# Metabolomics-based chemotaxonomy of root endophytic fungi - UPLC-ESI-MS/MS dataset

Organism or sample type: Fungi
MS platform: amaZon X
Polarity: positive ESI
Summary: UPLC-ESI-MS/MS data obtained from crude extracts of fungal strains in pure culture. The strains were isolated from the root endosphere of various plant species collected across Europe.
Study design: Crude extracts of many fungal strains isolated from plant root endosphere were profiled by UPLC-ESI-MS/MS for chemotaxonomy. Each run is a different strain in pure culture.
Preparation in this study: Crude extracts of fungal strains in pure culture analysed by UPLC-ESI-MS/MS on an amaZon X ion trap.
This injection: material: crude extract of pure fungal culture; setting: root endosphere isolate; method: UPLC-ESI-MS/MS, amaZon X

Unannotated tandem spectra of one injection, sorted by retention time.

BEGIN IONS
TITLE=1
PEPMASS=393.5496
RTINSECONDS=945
173.0670 7
199.0503 12
211.1025 8
223.0678 5
225.0555 7
227.0581 4
251.1508 9
265.1583 6
267.0870 23
268.0915 100
269.0800 43
283.1889 6
291.1491 5
309.1882 6
323.1111 5
335.2191 18
375.2679 12
377.1718 5
END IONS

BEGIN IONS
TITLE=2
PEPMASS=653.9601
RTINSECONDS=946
270.9977 8
313.1238 23
317.1905 71
318.1418 15
329.1197 21
371.1584 100
372.2015 21
373.1357 35
374.2024 8
375.1834 6
620.1786 4
END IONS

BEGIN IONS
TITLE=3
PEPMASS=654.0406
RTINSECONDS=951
271.1400 4
313.1114 13
317.1427 100
318.1511 19
319.1918 20
329.0913 4
371.1547 37
372.1845 4
373.1769 39
374.2225 7
375.2580 9
END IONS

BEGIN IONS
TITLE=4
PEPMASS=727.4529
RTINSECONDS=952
331.2094 52
347.2093 39
371.1833 49
372.2092 43
389.1368 49
501.3687 48
543.3325 46
545.2570 47
612.3844 52
617.3315 71
621.2695 43
641.3387 41
657.4163 90
670.4260 70
701.0219 40
716.2405 100
716.6776 92
719.4777 39
END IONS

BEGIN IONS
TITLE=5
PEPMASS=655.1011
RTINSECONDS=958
313.0782 7
317.1765 76
318.1534 18
319.1589 100
320.1650 28
321.1943 14
337.2066 9
371.0926 10
373.1694 38
374.1281 7
375.1768 42
376.1024 6
377.2234 7
516.2842 6
543.3585 5
653.3857 4
END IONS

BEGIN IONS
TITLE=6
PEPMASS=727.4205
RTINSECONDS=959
301.2414 60
428.1211 65
430.2858 38
447.2946 67
461.3032 37
475.4906 34
487.2548 51
493.2569 36
501.4281 52
505.2440 64
602.4020 46
602.8055 41
612.6470 53
641.9907 41
657.3156 92
657.5588 58
677.3787 52
679.3552 100
END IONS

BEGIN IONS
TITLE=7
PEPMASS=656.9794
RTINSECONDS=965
319.1375 100
320.1172 22
321.1628 81
322.2072 14
337.1756 6
359.2084 6
375.2213 41
377.2249 55
378.2355 14
446.0872 5
543.2073 6
END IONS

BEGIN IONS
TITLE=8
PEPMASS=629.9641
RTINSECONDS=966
293.1538 100
294.1787 32
315.1646 32
316.1024 12
319.1382 74
320.0397 12
337.2232 15
349.1245 24
355.1393 11
359.1469 14
371.1310 21
372.1328 36
415.1111 13
424.2762 41
526.3336 11
593.3346 22
595.4332 14
613.3543 14
END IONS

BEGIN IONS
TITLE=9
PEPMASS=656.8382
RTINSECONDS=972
319.1428 100
320.1902 26
321.2042 14
375.1777 15
376.1524 6
END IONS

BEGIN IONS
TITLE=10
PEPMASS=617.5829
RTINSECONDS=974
233.1799 7
261.1319 7
263.0005 7
339.2116 12
361.1964 9
377.2704 7
437.2338 13
488.8347 7
501.4362 7
505.3508 13
519.4282 7
525.4699 24
529.4149 11
533.2498 12
535.1782 6
554.3417 7
599.4247 100
600.4490 34
END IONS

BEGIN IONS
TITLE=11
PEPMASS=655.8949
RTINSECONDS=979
319.1330 100
320.1682 18
321.1396 9
337.2518 5
375.1449 28
376.2014 5
END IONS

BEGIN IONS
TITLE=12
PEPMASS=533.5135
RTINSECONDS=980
195.0284 100
196.1350 4
221.1152 4
251.0313 40
252.1044 8
339.1909 26
349.0329 6
361.1227 14
362.2031 4
467.2157 5
514.5449 8
516.2818 5
531.2478 26
END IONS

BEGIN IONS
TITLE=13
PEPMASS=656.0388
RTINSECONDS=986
301.0815 4
317.1149 16
319.1889 100
320.1932 19
321.2048 6
339.3161 7
375.1772 33
376.2522 4
END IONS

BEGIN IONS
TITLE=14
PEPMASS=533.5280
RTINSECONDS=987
172.9920 4
195.0676 100
196.0175 11
251.0296 42
252.0338 8
277.0952 8
311.1876 5
339.2091 26
349.0218 5
365.3036 4
460.1764 5
467.1466 5
487.2062 6
514.4389 12
515.2020 6
516.2361 14
531.3201 15
END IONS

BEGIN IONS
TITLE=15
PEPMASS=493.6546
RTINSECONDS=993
269.0797 14
381.2276 100
382.2151 19
END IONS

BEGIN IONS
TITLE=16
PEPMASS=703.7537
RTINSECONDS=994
263.0840 13
263.9630 5
285.0061 8
419.1281 50
420.1012 6
569.3057 100
570.2349 22
571.2039 5
635.4084 13
636.3356 10
698.3166 11
698.9467 6
701.4706 5
END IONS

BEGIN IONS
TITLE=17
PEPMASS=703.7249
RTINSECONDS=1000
313.1440 34
339.2089 100
380.0958 20
419.0492 61
419.2325 44
503.1870 20
569.3716 97
570.2123 19
635.3378 89
636.2833 54
641.5302 18
645.2407 18
648.4420 16
661.8349 18
666.3072 17
685.3492 24
686.6804 17
692.6159 15
END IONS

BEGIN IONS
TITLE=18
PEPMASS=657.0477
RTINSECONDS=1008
313.0954 9
317.1266 64
318.1492 12
319.1686 26
320.2024 4
321.1867 100
322.1747 15
323.2136 4
371.1724 18
372.1664 8
373.1497 25
374.2167 4
375.3245 9
377.1725 19
378.2851 6
655.4386 7
END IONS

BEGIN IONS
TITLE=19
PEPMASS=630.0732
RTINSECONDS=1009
293.1373 42
294.1424 8
317.1291 100
318.1404 12
323.2428 4
350.1348 5
373.1556 40
374.1687 9
375.1863 6
415.2228 4
END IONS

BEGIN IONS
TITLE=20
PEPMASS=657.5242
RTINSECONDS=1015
317.1480 46
318.1965 22
319.1431 91
320.1560 21
321.2054 100
337.1573 7
339.2711 6
341.1579 7
371.1246 5
373.2575 21
375.1503 28
377.0796 17
379.1319 7
516.1884 7
545.3197 6
545.6022 6
618.4594 6
655.3642 13
END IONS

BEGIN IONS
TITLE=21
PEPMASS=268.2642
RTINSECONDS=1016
122.9907 8
126.0532 6
132.9895 7
152.0714 7
154.9778 78
174.9632 18
176.8811 10
191.1783 4
207.1105 6
211.0198 100
226.1162 6
END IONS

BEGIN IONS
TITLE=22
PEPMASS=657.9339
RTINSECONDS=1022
319.1636 11
321.1882 100
322.2006 15
323.2266 7
377.1750 14
378.2856 5
END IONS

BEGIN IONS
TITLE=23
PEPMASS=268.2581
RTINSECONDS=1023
109.0837 8
123.0520 7
136.9283 17
139.1031 13
142.1130 7
149.1733 7
149.9278 8
154.9669 84
174.8634 12
176.1783 12
176.8486 13
187.9280 16
210.9417 100
223.0870 8
224.1781 7
233.2406 7
249.0528 7
251.0788 10
END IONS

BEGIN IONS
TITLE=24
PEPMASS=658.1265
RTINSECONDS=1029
319.1247 10
321.1486 100
322.1528 19
323.2029 12
375.2089 5
377.2267 23
END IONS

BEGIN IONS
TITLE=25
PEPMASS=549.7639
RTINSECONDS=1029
195.0779 13
251.0880 15
298.2754 6
321.2183 79
322.1970 11
323.1248 5
377.1923 100
378.2792 26
435.3255 6
466.0665 5
531.4510 4
END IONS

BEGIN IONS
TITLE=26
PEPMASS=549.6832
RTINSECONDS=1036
195.0005 12
251.0352 23
270.2623 22
287.1261 11
298.2852 20
319.1300 31
320.1567 62
321.1387 93
375.2062 16
376.1815 19
377.2077 100
378.2029 33
381.7325 10
397.2406 10
453.1984 10
465.1840 18
503.1371 10
533.2107 11
END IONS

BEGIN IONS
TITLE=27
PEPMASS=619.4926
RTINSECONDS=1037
337.2377 14
339.2281 27
419.2587 9
433.2658 11
437.2100 23
467.0752 9
499.3054 22
527.4304 28
545.4256 15
549.4226 9
550.3066 28
551.3592 16
573.6406 9
581.2759 16
582.3467 13
600.4143 11
601.4284 100
602.3899 39
END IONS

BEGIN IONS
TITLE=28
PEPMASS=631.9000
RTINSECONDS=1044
293.1392 100
294.1315 17
309.2303 12
319.1924 20
335.0474 8
337.1779 16
338.2076 8
339.1655 7
349.2092 7
375.1270 13
377.2217 5
529.0825 5
571.3032 6
575.1381 5
585.3329 10
586.2704 6
587.2609 10
597.2744 9
END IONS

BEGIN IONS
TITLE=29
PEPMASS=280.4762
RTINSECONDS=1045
102.0255 22
110.0572 31
111.0437 26
112.0373 52
122.0334 32
123.1208 41
126.0360 23
151.1278 36
175.1121 22
179.9448 100
181.9899 49
202.0367 32
207.0218 29
220.0764 23
228.0218 26
238.2093 23
261.1758 32
266.9595 26
END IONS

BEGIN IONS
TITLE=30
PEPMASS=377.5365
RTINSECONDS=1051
183.0583 14
195.0626 9
197.0697 8
199.1165 8
225.1208 7
227.1454 10
251.1063 38
252.0869 11
253.1010 16
269.1572 11
279.1180 8
283.1830 19
293.1622 100
294.1447 17
297.1593 20
298.1832 7
307.1293 25
311.0209 8
END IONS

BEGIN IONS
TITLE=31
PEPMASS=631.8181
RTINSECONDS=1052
293.1306 81
311.1863 26
319.1561 100
320.2346 19
335.2664 19
337.0494 22
349.1700 17
375.2278 82
376.1471 24
377.1570 41
467.2935 22
491.3289 25
563.2350 17
585.3296 37
587.3077 43
597.2328 35
613.3170 18
615.2690 18
END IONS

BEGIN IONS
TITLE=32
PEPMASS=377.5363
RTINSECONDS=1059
155.0114 8
183.0252 11
185.0627 8
195.0337 17
199.1053 11
213.0941 9
225.0654 7
227.1257 14
251.0989 40
252.1284 9
253.1278 23
279.1139 10
283.1677 15
293.1575 100
294.1683 22
297.1730 19
307.1633 27
359.1453 10
END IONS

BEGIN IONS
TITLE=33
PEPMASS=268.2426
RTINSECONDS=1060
109.1142 15
112.0747 15
123.1015 5
128.0531 8
137.0524 9
154.9583 89
174.8519 23
179.1305 9
210.9324 100
211.0522 22
211.9454 25
212.8778 6
223.2405 6
226.2127 8
247.0223 9
248.9592 5
250.1407 5
250.9665 11
END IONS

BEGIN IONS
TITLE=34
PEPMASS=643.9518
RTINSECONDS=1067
333.0829 13
335.1503 67
336.1520 22
337.1950 100
338.1825 14
339.0550 6
411.1534 5
512.2396 10
512.7486 6
513.1902 6
514.2332 6
515.2362 5
597.3497 14
598.4061 6
599.2491 6
615.4462 13
616.3618 5
627.3257 6
END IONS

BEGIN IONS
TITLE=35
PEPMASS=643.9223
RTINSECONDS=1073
333.0909 11
335.1849 100
336.1513 30
337.1738 100
338.1941 16
339.1008 15
512.2688 10
513.2549 11
513.6922 15
575.4264 7
596.2694 11
597.3647 16
598.2830 12
615.4039 18
616.3684 7
624.6220 15
626.4308 9
627.2973 7
END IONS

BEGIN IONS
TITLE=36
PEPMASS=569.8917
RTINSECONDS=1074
190.9182 14
235.0621 100
235.9905 15
291.0845 62
335.1951 15
342.0751 55
343.0863 17
371.1802 52
395.0504 20
501.6612 18
506.5544 18
527.2565 23
549.6285 13
549.9751 18
550.4795 14
551.0052 16
552.0474 21
553.2161 27
END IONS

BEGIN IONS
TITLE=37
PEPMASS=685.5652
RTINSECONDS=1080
337.1170 55
391.2192 60
413.2240 74
495.2607 40
545.2726 59
639.2749 72
641.4117 36
651.9507 35
662.2837 46
665.5149 100
665.7908 41
666.2792 45
666.6893 44
667.5224 36
668.6758 70
673.8483 41
675.5854 44
683.3634 71
END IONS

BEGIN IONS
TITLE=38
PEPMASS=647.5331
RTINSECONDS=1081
234.9657 11
272.9984 5
291.0798 19
329.1355 11
347.0726 17
348.1398 5
385.1979 35
386.0497 7
423.1439 4
441.2530 100
442.2570 34
535.2701 10
591.3050 50
592.3149 28
630.4361 6
END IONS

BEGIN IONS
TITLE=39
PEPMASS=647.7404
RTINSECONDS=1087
235.0370 7
291.0172 11
329.1318 17
347.1759 9
385.1297 37
386.1681 13
423.1733 6
441.2339 100
442.2486 29
443.1952 5
479.1862 4
535.2000 10
591.3081 52
592.3099 17
593.2710 6
630.2908 5
END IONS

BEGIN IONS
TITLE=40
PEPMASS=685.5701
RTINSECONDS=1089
300.2514 25
391.2621 57
405.2436 49
406.2306 28
412.6547 18
413.1181 100
431.1616 25
621.0544 21
638.2955 46
639.3533 31
648.6052 17
660.4266 16
665.6057 54
666.1349 18
666.5897 33
667.5460 33
668.4811 47
683.4422 20
END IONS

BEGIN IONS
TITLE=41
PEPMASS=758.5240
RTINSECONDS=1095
404.0667 34
607.2656 19
617.5018 21
664.3562 100
665.2829 74
666.2812 19
710.3254 63
711.2585 43
715.2793 19
716.4446 22
717.7833 36
727.6124 21
733.4678 24
737.0307 27
737.3940 21
738.5184 26
741.5716 19
748.3770 33
END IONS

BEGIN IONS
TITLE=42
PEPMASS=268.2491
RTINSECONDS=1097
111.9905 20
155.0314 15
174.8748 99
176.7969 26
185.9698 56
186.9487 23
195.1226 21
199.0529 15
210.9953 100
212.0090 18
249.0530 22
250.0250 26
250.2476 17
END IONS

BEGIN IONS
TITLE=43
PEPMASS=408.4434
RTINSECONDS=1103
133.0840 12
173.0875 26
187.0749 17
188.0603 33
211.0770 11
251.1452 24
267.0197 13
281.1284 79
282.1276 78
283.1207 100
309.1053 11
323.1805 10
335.1659 18
365.3179 11
375.1871 22
376.3103 11
391.2352 12
393.2577 55
END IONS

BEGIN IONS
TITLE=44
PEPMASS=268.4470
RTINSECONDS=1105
109.1288 57
150.0583 24
174.9517 27
186.9221 43
211.0402 100
220.8770 44
241.0844 42
243.8748 37
249.1530 20
250.1859 23
250.8622 29
261.8655 31
263.8141 21
264.9541 33
266.8631 21
END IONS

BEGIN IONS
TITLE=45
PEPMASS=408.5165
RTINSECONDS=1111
173.0492 11
187.1562 14
188.0690 31
225.1158 9
251.0435 21
267.0553 10
281.1438 68
282.1270 71
283.1252 100
335.0682 10
375.2963 22
376.2857 11
381.2896 9
385.1982 13
393.2526 54
394.2853 12
397.3878 12
405.7615 9
END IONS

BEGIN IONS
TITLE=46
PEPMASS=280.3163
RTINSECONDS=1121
112.0835 27
120.9582 28
180.0133 100
180.9975 37
187.0215 33
189.1161 20
218.9637 17
247.9942 39
248.9777 20
257.8269 21
258.9630 17
260.0704 19
260.9206 23
262.2027 17
275.9263 99
276.8602 75
277.8824 42
278.7540 39
END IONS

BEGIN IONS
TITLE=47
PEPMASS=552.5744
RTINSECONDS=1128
359.8794 10
361.8531 100
362.8145 14
453.1677 7
455.1208 12
471.5664 11
490.5557 8
491.0238 15
491.2459 9
491.8347 21
492.2977 15
492.6635 16
493.1037 17
493.4741 14
520.8269 7
523.4431 17
532.5295 8
533.4603 10
END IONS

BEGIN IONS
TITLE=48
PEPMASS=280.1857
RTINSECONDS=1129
121.1071 14
140.1449 16
148.9940 15
179.9940 100
196.0671 21
204.7725 15
237.8344 13
247.9869 14
249.0496 21
252.0982 13
255.8029 17
256.9605 15
260.7635 26
261.1074 13
275.9501 40
276.8428 19
277.2978 13
277.8104 24
END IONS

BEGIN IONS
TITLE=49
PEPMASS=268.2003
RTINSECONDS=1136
135.0531 54
196.8033 48
208.0535 100
208.9907 91
210.9126 92
220.9279 97
237.9113 81
239.1841 48
239.9349 97
245.8096 55
246.9388 50
248.1642 53
249.0034 90
250.0888 93
261.1378 80
END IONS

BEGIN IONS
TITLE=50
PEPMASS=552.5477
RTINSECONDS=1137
359.8501 11
361.8443 100
362.8674 11
455.1152 9
489.5886 11
491.2385 19
491.9071 21
492.5916 22
492.9272 11
493.2854 12
493.8625 9
521.4027 12
523.0421 20
523.3496 15
532.4752 13
533.3814 11
545.2804 10
549.8279 10
END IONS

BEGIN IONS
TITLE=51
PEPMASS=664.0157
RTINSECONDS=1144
495.2144 22
496.2319 8
551.2329 69
552.1747 16
552.3254 5
552.5514 4
607.2736 100
607.7433 4
608.2793 29
609.3485 5
END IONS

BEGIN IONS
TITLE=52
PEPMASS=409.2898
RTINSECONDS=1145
134.0042 33
162.0519 26
175.0709 20
189.1820 22
190.0033 49
191.0741 100
192.1439 22
203.1116 27
217.1030 53
257.1335 27
261.9254 22
283.0673 77
289.9016 21
297.1710 31
299.1959 44
307.0850 19
361.7625 21
367.4518 22
END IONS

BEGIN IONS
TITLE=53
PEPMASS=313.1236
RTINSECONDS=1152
109.0448 51
123.0560 57
135.1360 43
137.0281 38
149.0470 37
151.0581 26
174.9210 22
219.1811 45
237.1257 49
239.1382 41
240.1155 18
247.1576 36
255.0383 34
257.2062 100
265.1267 55
266.0837 46
285.2314 36
297.0859 24
END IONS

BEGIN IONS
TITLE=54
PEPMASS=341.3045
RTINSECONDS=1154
109.1017 100
111.0576 34
113.0665 25
121.8968 29
122.9956 55
125.0166 30
126.9908 25
137.1730 46
139.0793 25
157.1673 32
265.0491 48
285.1793 97
286.1789 25
296.9280 29
313.9922 40
323.1050 29
324.7109 28
329.0623 32
END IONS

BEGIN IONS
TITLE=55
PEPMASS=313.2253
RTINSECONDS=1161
109.0608 82
123.0986 32
135.0241 22
137.0757 36
138.9368 25
177.0533 26
219.1116 42
220.0608 20
237.1038 100
238.7536 26
252.8418 21
255.1052 31
257.2271 58
258.1658 21
265.1437 66
266.2473 21
285.3107 26
294.0635 24
END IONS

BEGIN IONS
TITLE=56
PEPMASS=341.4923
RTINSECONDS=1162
111.0422 30
115.0326 56
116.9983 29
123.0087 31
131.0216 36
137.1244 67
138.0842 26
165.1156 27
167.1153 28
193.1349 31
251.9288 39
257.2397 62
267.1055 44
285.1551 100
303.2718 31
321.8716 48
323.1532 41
339.6781 28
END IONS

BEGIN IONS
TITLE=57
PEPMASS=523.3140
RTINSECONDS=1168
221.0530 44
298.2751 28
299.2296 70
300.3362 28
330.7054 69
355.2410 36
377.3033 42
475.6780 28
477.8540 36
497.2492 38
498.8664 30
503.0320 100
503.8376 30
504.7814 29
506.3704 42
507.1566 39
512.6599 57
513.7415 98
END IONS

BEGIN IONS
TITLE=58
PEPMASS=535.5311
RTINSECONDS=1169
287.0836 30
328.2095 97
335.9860 14
382.2719 100
405.3932 9
408.0417 5
423.1778 70
445.8351 32
456.0606 16
499.1784 90
513.6749 99
523.7094 58
END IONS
